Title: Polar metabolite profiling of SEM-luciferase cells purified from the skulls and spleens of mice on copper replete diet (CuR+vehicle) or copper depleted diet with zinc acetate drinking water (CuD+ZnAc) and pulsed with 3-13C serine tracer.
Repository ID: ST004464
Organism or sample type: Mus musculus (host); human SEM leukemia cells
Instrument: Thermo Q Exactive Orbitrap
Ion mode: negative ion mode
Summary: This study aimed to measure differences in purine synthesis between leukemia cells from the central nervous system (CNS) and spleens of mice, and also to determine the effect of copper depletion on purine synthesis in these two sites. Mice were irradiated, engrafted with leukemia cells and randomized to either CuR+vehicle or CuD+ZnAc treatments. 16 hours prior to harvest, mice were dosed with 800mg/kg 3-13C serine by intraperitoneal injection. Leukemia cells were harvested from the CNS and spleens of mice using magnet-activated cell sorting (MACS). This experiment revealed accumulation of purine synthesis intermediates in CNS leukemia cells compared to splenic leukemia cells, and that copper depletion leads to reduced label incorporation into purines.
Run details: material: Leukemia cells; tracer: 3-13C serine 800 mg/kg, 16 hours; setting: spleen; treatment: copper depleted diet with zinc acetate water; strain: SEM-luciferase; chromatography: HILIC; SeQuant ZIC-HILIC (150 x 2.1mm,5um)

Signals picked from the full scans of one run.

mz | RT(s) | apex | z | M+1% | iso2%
126.944 | 682 | 2.0e5 | - | - | -
235.027 | 682 | 2.0e5 | - | - | -
178.984 | 682 | 1.7e5 | - | - | -
427.027 | 682 | 1.7e5 | - | - | -
262.026 | 682 | 1.7e5 | - | - | -
424.921 | 682 | 1.7e5 | - | - | -
129.093 | 682 | 1.6e5 | - | - | -
208.948 | 682 | 1.5e5 | - | - | -
91.030 | 682 | 1.4e5 | - | - | -
210.973 | 683 | 3.0e6 | - | - | -
145.015 | 683 | 2.2e6 | - | - | -
204.980 | 683 | 7.9e5 | - | - | -
391.053 | 683 | 6.7e5 | - | - | -
221.939 | 683 | 4.4e5 | - | - | -
288.005 | 683 | 3.8e5 | - | - | -
291.017 | 683 | 3.1e5 | - | - | -
410.104 | 683 | 2.4e5 | - | - | -
172.971 | 683 | 1.8e5 | - | - | -
125.036 | 683 | 1.4e5 | - | - | -
164.018 | 683 | 1.2e5 | - | - | -
201.041 | 684 | 1.5e6 | 1 | 13 | -
209.977 | 684 | 8.3e5 | - | - | -
272.010 | 684 | 4.9e5 | - | - | -
155.035 | 684 | 3.6e5 | - | - | -
261.007 | 684 | 3.6e5 | - | - | -
175.088 | 684 | 1.4e5 | - | - | -
127.040 | 684 | 1.4e5 | - | - | -
139.990 | 684 | 1.1e5 | - | - | -
251.078 | 685 | 2.2e5 | - | - | -
265.021 | 686 | 2.0e6 | - | - | -
588.078 | 686 | 8.2e5 | 1 | 19 | -
281.016 | 686 | 7.8e5 | - | - | -
287.954 | 686 | 5.9e5 | - | - | -
289.950 | 686 | 3.3e5 | - | - | -
88.993 | 686 | 2.3e5 | - | - | -
189.005 | 686 | 1.7e5 | - | - | -
233.067 | 686 | 1.7e5 | - | - | -
290.947 | 686 | 1.5e5 | - | - | -
288.951 | 687 | 2.0e6 | - | - | -
175.018 | 687 | 4.1e5 | - | - | -
